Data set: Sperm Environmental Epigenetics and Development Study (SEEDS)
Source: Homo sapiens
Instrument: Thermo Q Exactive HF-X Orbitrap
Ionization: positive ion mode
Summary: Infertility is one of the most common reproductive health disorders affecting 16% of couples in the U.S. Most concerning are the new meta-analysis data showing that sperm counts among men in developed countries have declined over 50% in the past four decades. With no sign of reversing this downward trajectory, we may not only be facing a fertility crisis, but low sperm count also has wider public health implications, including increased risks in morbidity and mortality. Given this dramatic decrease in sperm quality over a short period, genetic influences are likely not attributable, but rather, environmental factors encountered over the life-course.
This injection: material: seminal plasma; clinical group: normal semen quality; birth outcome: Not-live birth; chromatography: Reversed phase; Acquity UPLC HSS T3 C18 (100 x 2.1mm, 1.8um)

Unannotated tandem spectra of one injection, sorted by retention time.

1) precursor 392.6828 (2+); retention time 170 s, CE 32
70.065 5
72.081 10
84.044 11
88.039 6
110.071 76
112.087 5
129.102 5
156.077 45
187.107 19
239.153 6
241.131 5
335.169 33
335.672 9
369.680 5
371.206 5
383.674 5
392.683 100
629.282 5

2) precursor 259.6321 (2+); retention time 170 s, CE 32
60.081 14
70.065 11
72.081 15
84.045 11
84.081 9
85.029 100
88.039 13
99.044 15
117.056 9
127.086 14
130.050 8
144.102 10
148.061 9
152.071 10
187.108 39
201.076 17
286.149 10
304.162 45

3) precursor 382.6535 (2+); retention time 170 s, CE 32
60.045 9
72.081 13
84.044 27
84.081 12
88.040 16
101.071 7
110.071 100
111.075 10
129.102 13
164.119 8
209.140 14
237.135 8
295.621 12
334.151 7
352.161 8
360.144 11
374.138 8
382.654 27

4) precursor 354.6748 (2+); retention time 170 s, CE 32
60.045 16
84.045 91
84.081 15
101.072 11
102.056 16
110.072 100
129.067 14
129.103 21
130.050 26
136.076 25
221.104 13
223.155 34
241.081 34
249.099 15
251.151 37
337.650 12
346.160 13
434.215 12

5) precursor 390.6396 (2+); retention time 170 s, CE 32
84.044 41
101.071 28
110.071 54
112.051 56
129.103 56
149.023 38
196.064 39
288.602 53
294.601 41
302.602 37
317.606 29
324.121 26
330.122 33
339.127 100
339.627 32
372.187 26
382.128 28
390.641 43

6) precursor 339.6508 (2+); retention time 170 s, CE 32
82.029 41
84.044 43
84.081 31
102.055 14
106.050 27
110.024 12
110.071 25
128.034 76
129.103 100
216.134 21
236.113 27
245.120 63
245.620 16
254.122 27
316.649 37
378.197 28
489.229 15
507.239 26

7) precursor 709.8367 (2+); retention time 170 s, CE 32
105.066 16
110.071 16
129.103 10
167.092 4
181.062 7
195.088 5
199.072 3
200.104 4
216.099 20
261.156 5
266.160 3
287.137 6
645.795 4
700.831 10
701.331 8
709.841 100
712.368 5
875.425 5

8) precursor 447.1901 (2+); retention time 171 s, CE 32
84.045 22
84.081 12
102.055 59
106.050 21
110.071 35
129.103 11
140.071 13
167.084 11
185.094 12
195.079 15
199.072 11
213.088 10
217.081 34
324.121 14
342.132 9
389.675 17
429.163 12
447.189 100

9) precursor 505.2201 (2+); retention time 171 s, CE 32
72.081 100
84.044 19
84.081 23
101.071 13
110.072 47
129.102 55
141.066 17
159.077 29
187.071 12
215.103 17
457.199 20
463.197 42
463.698 16
500.251 15
650.303 29
650.809 15
707.825 37
708.320 23

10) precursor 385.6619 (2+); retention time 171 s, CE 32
54.746 12
58.852 13
70.065 22
84.044 29
84.080 25
110.071 67
116.071 12
129.103 15
139.561 12
197.408 15
254.085 63
340.960 13
377.141 19
385.659 100

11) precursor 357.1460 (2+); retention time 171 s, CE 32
70.029 15
70.065 100
84.081 10
86.096 6
88.039 10
110.072 13
112.087 7
115.087 6
116.071 62
129.102 8
185.055 5
255.108 11
272.135 10
386.188 10
387.160 12
484.183 7
598.233 8
599.205 17

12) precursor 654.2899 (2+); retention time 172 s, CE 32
110.071 45
164.118 12
209.140 18
237.134 14
253.098 5
404.219 6
590.228 7
640.827 5
645.786 7
654.292 100
656.320 6
757.347 14
757.848 10
1071.425 11

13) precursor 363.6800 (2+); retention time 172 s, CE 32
70.066 47
84.044 100
101.071 22
102.055 13
110.072 99
116.071 20
130.050 84
147.077 76
178.133 14
223.154 48
241.083 34
251.151 54
337.655 12
346.167 16
365.197 16
434.213 18
452.233 25
580.285 17

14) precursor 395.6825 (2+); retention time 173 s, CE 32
72.081 59
84.044 43
84.081 27
101.071 15
102.055 24
129.102 100
134.044 16
181.061 24
199.072 12
227.065 21
239.150 20
240.134 34
262.140 38
337.150 39
355.161 42
372.187 21
373.172 41
390.200 19

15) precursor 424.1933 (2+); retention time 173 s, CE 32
72.081 33
84.044 26
84.081 19
96.044 10
101.071 13
102.055 34
124.039 20
129.102 54
141.066 72
159.077 100
187.071 61
239.150 17
240.134 22
262.140 29
331.161 10
372.188 10
373.173 15
661.315 33

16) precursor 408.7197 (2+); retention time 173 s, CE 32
70.065 8
84.044 20
86.096 14
102.055 11
112.087 6
133.061 8
271.163 6
286.152 8
295.157 6
335.683 7
344.200 7
351.698 18
364.214 8
391.200 7
399.713 7
400.207 64
400.707 22
408.720 100

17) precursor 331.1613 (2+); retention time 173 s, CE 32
70.029 46
72.081 92
84.044 60
84.081 27
102.055 48
129.102 100
130.050 20
145.061 23
173.055 19
183.113 65
226.119 39
239.151 25
240.135 32
262.139 21
367.209 25
372.188 21
373.173 28
496.252 22

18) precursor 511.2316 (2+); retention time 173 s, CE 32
72.081 5
84.044 4
112.087 5
125.071 5
129.102 4
143.082 5
166.113 4
173.092 9
175.119 15
183.076 4
201.087 4
331.221 5
432.711 4
474.231 33
474.733 11
480.225 5
489.236 100
489.738 39

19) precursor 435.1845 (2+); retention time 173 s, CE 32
72.081 6
84.044 13
84.081 12
96.044 6
102.055 18
124.040 11
129.102 19
141.066 36
159.076 40
187.072 20
324.078 20
324.163 7
342.152 12
435.183 100
546.289 10
550.259 8
568.269 9
683.296 16

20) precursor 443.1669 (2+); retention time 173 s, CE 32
84.044 6
84.081 8
102.055 8
141.066 13
159.076 13
187.071 9
226.102 15
226.597 6
283.616 19
284.111 10
292.621 16
350.135 31
350.636 9
376.647 14
377.147 5
385.653 12
434.162 8
443.166 100

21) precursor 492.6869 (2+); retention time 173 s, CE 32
80.133 8
80.813 7
84.044 29
84.081 23
88.039 15
110.071 44
129.104 23
129.816 8
156.077 24
175.118 11
240.139 12
241.083 12
312.181 11
384.739 8
443.173 13
492.691 100

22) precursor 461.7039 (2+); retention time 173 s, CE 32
72.081 100
84.044 60
84.081 40
101.071 21
102.055 22
110.072 23
123.053 26
129.103 64
227.066 21
284.084 25
318.146 29
337.155 43
340.149 38
355.159 99
410.131 22
428.140 26
451.180 67
468.211 49

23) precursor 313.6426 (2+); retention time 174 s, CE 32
70.029 14
72.081 9
84.045 17
84.081 22
91.054 26
110.071 15
129.102 84
136.076 58
149.024 16
183.112 12
186.125 9
233.093 25
251.103 57
281.051 23
283.032 9
299.062 100
300.062 28
348.187 36

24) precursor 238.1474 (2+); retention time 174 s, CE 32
56.050 14
74.060 41
84.044 33
84.081 33
86.096 100
129.102 63
132.103 9
206.633 8
208.110 7
212.139 9
220.095 7
224.064 14
226.119 8
230.149 19
326.179 8
344.191 18
345.182 7
374.237 16

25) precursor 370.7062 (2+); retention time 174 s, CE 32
84.081 15
86.097 33
87.055 14
110.071 100
129.102 27
155.093 18
212.097 7
249.099 10
266.124 19
296.649 10
305.153 8
305.654 9
314.166 13
353.187 7
361.698 7
362.193 14
370.707 82
495.266 8

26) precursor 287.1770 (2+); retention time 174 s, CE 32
70.065 12
84.045 13
86.097 12
102.055 7
112.087 6
154.062 5
166.113 6
175.119 8
221.631 9
222.126 7
222.657 9
225.644 5
230.635 67
231.136 10
248.648 6
269.657 4
278.171 9
287.178 100

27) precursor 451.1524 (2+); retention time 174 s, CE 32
84.045 29
84.081 46
102.055 38
124.040 20
129.102 32
141.066 53
159.077 68
187.071 56
230.114 12
262.139 12
291.601 13
358.122 25
384.636 21
433.145 12
433.636 12
442.149 22
442.645 14
451.153 100

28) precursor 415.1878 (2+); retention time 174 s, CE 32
72.081 44
84.045 38
84.081 46
101.071 18
102.055 20
110.071 40
129.102 100
134.045 18
141.066 32
159.077 34
187.072 22
240.135 32
262.140 36
355.163 22
373.172 26
406.182 21
406.677 25
415.188 44

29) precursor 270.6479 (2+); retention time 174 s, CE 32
70.065 9
84.045 44
86.097 100
88.039 11
110.071 100
112.087 9
132.103 28
156.077 23
191.104 44
195.077 7
205.101 23
213.086 9
213.134 7
253.459 16
255.109 48
270.648 96
324.165 15
409.193 30

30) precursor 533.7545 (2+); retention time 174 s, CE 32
84.044 63
84.081 34
101.071 82
106.050 59
116.071 47
129.102 40
143.081 31
157.061 20
161.093 39
171.077 29
175.072 39
189.087 47
193.082 100
216.098 28
481.231 21
516.245 20
524.741 26
659.332 30

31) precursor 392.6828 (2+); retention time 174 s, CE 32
70.065 5
72.081 11
84.044 4
88.039 6
110.071 78
112.087 6
129.102 5
149.023 5
156.077 44
187.107 21
239.150 5
241.129 5
267.110 6
335.169 35
335.668 10
392.683 100
486.270 5
629.288 8

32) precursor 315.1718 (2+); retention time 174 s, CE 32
70.065 27
74.060 43
84.044 63
86.097 35
102.055 23
110.072 67
112.087 20
156.077 25
240.619 22
288.202 19
297.162 100
297.661 31
301.061 20
306.169 40
308.500 18
352.197 18
356.205 20
420.730 39

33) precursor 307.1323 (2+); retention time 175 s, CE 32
58.655 15
84.044 37
86.096 23
88.039 17
110.072 92
136.876 16
141.103 22
156.077 79
156.102 20
166.096 19
183.113 27
201.124 100
235.444 16
288.651 18
298.159 19
324.719 18
385.144 41
385.971 18

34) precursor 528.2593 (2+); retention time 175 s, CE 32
84.044 31
101.071 34
102.055 14
110.071 45
129.102 24
130.050 14
147.077 20
186.125 10
195.085 15
231.097 11
234.109 16
241.082 14
369.142 17
419.224 19
519.255 48
519.755 22
528.262 100
556.282 23

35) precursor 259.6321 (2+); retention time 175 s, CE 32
70.065 33
72.081 34
84.045 85
84.081 27
85.029 76
88.039 40
102.055 20
110.072 32
127.086 27
130.050 23
152.071 21
156.076 21
183.913 23
187.108 85
227.935 27
242.101 24
286.150 34
304.162 100

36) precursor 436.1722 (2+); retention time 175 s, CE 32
72.081 23
84.045 35
84.081 29
102.055 50
110.071 83
124.040 26
129.102 50
141.066 85
159.077 100
187.071 49
262.140 21
324.081 38
324.162 22
325.080 21
342.655 28
369.679 24
427.185 41
684.295 34

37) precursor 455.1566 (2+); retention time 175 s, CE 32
84.044 59
84.081 96
102.056 36
110.072 100
119.249 22
129.102 66
141.066 25
159.076 50
397.138 79
397.642 31
410.129 57
410.630 42
419.133 96
419.639 52
428.139 72
428.642 37
437.138 88
455.155 85

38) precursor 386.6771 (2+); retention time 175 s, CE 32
55.055 11
72.081 100
84.045 16
84.081 13
110.072 29
129.103 41
159.076 11
215.102 8
240.134 14
262.142 12
337.152 24
355.162 16
372.189 8
373.175 19
390.205 15
471.701 14
529.218 21
529.714 10

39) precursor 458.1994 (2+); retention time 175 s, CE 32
70.065 17
72.081 100
110.072 38
116.071 10
129.102 16
159.076 25
169.096 10
187.071 10
187.108 12
215.103 16
253.092 10
429.216 12
486.734 15
544.244 14
579.762 33
580.262 17
637.276 34
637.776 19

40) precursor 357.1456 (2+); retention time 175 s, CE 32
70.065 18
84.045 36
84.081 46
86.096 27
88.039 38
102.055 16
110.071 60
128.045 20
129.102 59
130.050 20
152.046 48
176.046 18
188.046 47
206.056 100
224.067 72
242.076 50
291.618 15
321.083 85

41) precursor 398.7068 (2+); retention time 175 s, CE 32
83.060 4
84.045 4
86.097 5
110.071 100
111.074 3
130.049 5
138.066 4
147.076 6
155.093 9
255.110 4
266.124 4
334.678 3
381.186 8
390.193 5
398.707 73
416.259 4
531.291 8
659.345 10

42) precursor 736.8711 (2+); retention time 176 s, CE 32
102.055 6
129.102 30
130.050 3
147.077 3
186.123 2
239.151 2
240.135 7
241.082 2
275.171 4
652.295 2
663.838 7
664.336 3
670.307 3
675.379 3
727.877 2
728.367 4
736.874 100
874.473 3

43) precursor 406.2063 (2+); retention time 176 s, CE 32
70.065 9
84.045 23
86.096 15
102.056 10
110.071 100
112.087 9
115.087 7
156.077 98
241.083 6
341.689 8
374.200 6
397.199 40
397.699 17
406.208 100
415.190 14
543.257 10
628.341 10
656.330 12

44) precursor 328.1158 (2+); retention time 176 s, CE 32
84.045 18
84.081 30
102.054 8
130.086 8
242.073 17
288.584 13
290.045 11
297.098 23
297.591 66
298.089 15
306.103 26
306.605 10
308.053 11
310.599 24
319.111 35
319.604 84
320.104 21
328.115 100

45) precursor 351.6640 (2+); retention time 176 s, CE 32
84.044 56
84.081 24
101.072 21
102.055 19
110.071 68
110.097 12
130.050 41
136.076 100
147.077 52
195.117 26
304.175 16
310.139 16
321.152 32
321.659 13
329.668 19
332.173 37
333.170 22
351.662 22

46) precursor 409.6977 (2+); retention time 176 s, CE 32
60.045 79
70.029 15
84.045 31
84.081 43
86.097 51
88.039 14
105.066 30
106.050 24
110.072 100
129.102 53
167.092 14
181.063 13
195.087 16
394.172 13
409.699 77
474.888 24
511.906 27
512.241 11

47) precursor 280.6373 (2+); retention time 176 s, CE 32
56.050 2
70.065 2
73.047 3
84.044 16
158.092 2
175.119 5
221.019 2
265.020 8
266.999 6
280.637 3
283.031 20
299.062 100
304.164 5
433.206 7

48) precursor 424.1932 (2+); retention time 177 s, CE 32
72.081 30
84.045 34
84.081 20
101.071 15
102.055 41
124.039 29
129.102 62
134.046 10
141.066 79
159.076 100
187.071 70
239.150 20
240.136 25
262.140 34
355.164 12
373.176 18
390.200 13
661.316 38

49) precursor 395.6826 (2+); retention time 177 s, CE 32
72.081 56
84.045 42
84.081 25
101.071 17
102.055 23
129.102 100
134.045 17
181.061 22
199.072 11
227.066 22
239.150 22
240.134 35
262.140 37
337.151 37
355.161 39
372.187 20
373.172 44
390.197 26

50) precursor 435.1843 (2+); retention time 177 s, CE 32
60.965 9
84.045 16
84.081 19
102.055 16
110.071 19
120.081 12
124.039 10
129.103 31
141.066 33
148.837 10
159.077 35
187.072 24
233.507 9
240.794 10
324.082 14
435.184 100
481.901 10
683.273 13

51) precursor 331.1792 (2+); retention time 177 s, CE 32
84.045 6
84.081 9
86.097 55
129.102 29
130.050 6
143.118 100
144.121 5
147.076 4
171.113 18
216.134 13
241.081 8
258.106 11
276.120 6
322.175 6
322.676 3
345.179 10
491.246 34
492.254 7

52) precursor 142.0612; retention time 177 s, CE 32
110.035 100
128.046 78
142.061 6

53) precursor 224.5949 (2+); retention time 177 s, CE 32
84.045 20
107.049 47
110.035 81
110.071 60
121.065 22
128.046 38
136.076 100
152.045 22
165.053 14
170.076 81
170.577 13
176.082 63
193.079 17
204.077 16
208.033 18
219.088 19
227.041 58
279.108 23

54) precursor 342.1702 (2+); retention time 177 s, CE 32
84.045 14
84.081 27
86.096 31
102.055 11
110.071 14
129.102 95
130.050 10
130.105 7
143.118 70
171.114 20
198.124 16
216.134 42
342.172 100
404.210 10
491.245 10
513.231 30
515.279 11
661.355 31

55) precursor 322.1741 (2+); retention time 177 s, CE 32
84.045 35
84.081 16
86.096 100
102.055 18
129.102 20
130.050 22
143.118 35
147.076 13
189.049 15
196.108 13
198.123 8
207.059 13
226.120 15
299.664 9
313.660 8
322.178 52
497.266 8
501.231 14

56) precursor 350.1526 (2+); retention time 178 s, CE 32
84.045 17
110.071 7
197.593 13
203.591 10
212.597 27
216.598 10
221.602 7
277.117 11
318.638 14
319.133 7
327.641 16
332.631 14
335.146 8
341.147 13
341.640 38
342.140 10
350.152 100
394.177 7

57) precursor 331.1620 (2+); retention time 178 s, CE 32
84.044 7
84.081 8
86.097 56
129.102 29
130.050 6
143.118 100
144.121 6
147.077 4
171.112 16
216.134 13
241.081 7
258.108 15
276.119 5
322.177 6
327.167 4
345.177 10
491.246 35
492.254 5

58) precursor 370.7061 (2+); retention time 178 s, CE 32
70.065 7
84.044 36
84.081 16
86.096 28
87.055 11
110.072 100
129.103 20
155.091 15
167.083 7
213.089 7
241.082 6
242.190 8
249.100 13
266.125 14
296.646 7
314.166 11
362.197 11
370.707 69

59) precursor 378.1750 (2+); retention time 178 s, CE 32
70.065 100
87.056 15
96.044 9
98.023 10
112.087 9
113.071 24
116.071 62
128.047 9
141.066 18
196.065 8
246.081 8
255.109 12
312.619 11
348.142 16
369.668 9
386.215 10
501.237 14
581.227 9

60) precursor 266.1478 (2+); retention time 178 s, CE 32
70.065 10
84.044 73
86.096 45
88.040 12
101.071 9
102.055 26
110.072 7
112.087 7
130.050 99
147.077 31
212.107 7
213.087 12
255.109 100
256.109 9
272.136 77
357.224 16
385.219 27
402.250 13
